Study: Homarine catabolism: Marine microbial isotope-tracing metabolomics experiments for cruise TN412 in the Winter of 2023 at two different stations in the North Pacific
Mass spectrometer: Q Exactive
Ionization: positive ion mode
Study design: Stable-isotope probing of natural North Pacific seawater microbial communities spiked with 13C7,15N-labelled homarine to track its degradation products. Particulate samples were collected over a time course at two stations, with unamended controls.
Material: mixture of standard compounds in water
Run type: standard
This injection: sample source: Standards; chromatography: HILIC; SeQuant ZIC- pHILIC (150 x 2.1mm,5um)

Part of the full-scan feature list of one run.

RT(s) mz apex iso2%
138 250.129 1.2e5 -
138 174.113 1.1e5 -
138 251.088 1.0e5 -
138 258.134 9.6e4 -
138 210.060 9.0e4 -
138 233.113 8.4e4 -
138 156.102 8.3e4 -
138 277.140 7.9e4 -
138 280.139 6.6e4 -
138 227.090 6.5e4 -
138 171.154 6.4e4 -
138 256.166 4.4e4 -
138 149.060 4.2e4 -
138 250.053 4.2e4 -
138 216.095 4.0e4 -
138 183.102 3.4e4 -
138 244.118 3.4e4 -
139 288.108 2.9e5 -
139 217.160 2.4e5 -
139 175.179 1.9e5 -
139 318.166 1.7e5 -
139 232.119 1.5e5 -
139 316.139 1.3e5 -
139 306.101 1.0e5 -
139 424.218 8.2e4 -
139 284.253 8.0e4 -
139 319.078 7.8e4 -
139 230.102 7.5e4 -
139 228.123 6.7e4 -
139 296.993 6.6e4 -
139 177.055 4.1e4 -
139 206.140 3.6e4 -
139 115.076 3.4e5 -
139 262.129 1.7e5 -
139 101.060 1.6e5 -
139 217.071 1.2e5 -
139 133.086 1.1e5 -
139 125.108 7.1e4 -
139 99.045 4.9e4 -
139 162.985 4.2e4 -
140 128.071 1.0e5 -
140 193.095 4.9e4 -
140 112.175 4.6e4 -
140 315.301 4.5e4 -
140 112.421 3.9e4 -
140 181.109 3.7e4 -
141 142.086 1.4e5 -
141 141.051 1.3e5 -
141 139.018 9.9e4 -
141 137.082 8.5e4 -
141 96.081 7.9e4 -
141 292.908 5.9e4 -
141 329.280 5.0e4 -
141 167.093 4.2e4 -
141 141.113 3.4e4 -
141 66.035 3.2e4 -
141 226.211 3.0e4 -
141 139.098 3.0e4 -
143 157.097 3.0e4 -
144 225.207 1.3e5 -
144 124.041 1.3e5 -
144 106.087 7.0e4 -
144 226.937 6.3e4 -
144 340.882 4.4e4 -
144 548.078 4.0e4 -
144 202.922 3.6e4 -
145 166.065 4.8e4 -
145 338.056 4.6e4 -
145 165.068 4.2e4 -
145 225.037 3.7e4 -
145 213.094 3.4e4 -
146 141.051 1.2e5 -
146 172.097 3.1e4 -
147 119.082 4.8e4 -
147 593.135 3.9e4 -
147 144.928 3.0e4 -
148 256.059 3.7e4 -
148 362.023 3.6e4 -
150 97.992 1.0e5 -
150 269.987 7.1e4 -
150 102.034 4.3e4 -
150 94.546 4.2e4 -
150 100.025 4.1e4 -
150 354.099 3.9e4 -
150 365.207 3.2e4 -
151 271.985 6.6e4 -
151 133.139 3.8e4 -
151 318.900 3.6e4 -
151 312.041 3.2e4 -
153 62.982 2.8e5 -
153 205.035 4.0e4 -
153 89.108 3.0e4 -
153 105.045 4.1e4 -
153 252.025 3.2e4 -
155 79.022 8.8e4 -
155 177.040 6.1e4 -
158 223.046 1.4e5 -
158 268.104 5.4e4 -
158 216.988 3.2e4 -
158 355.934 3.0e4 -
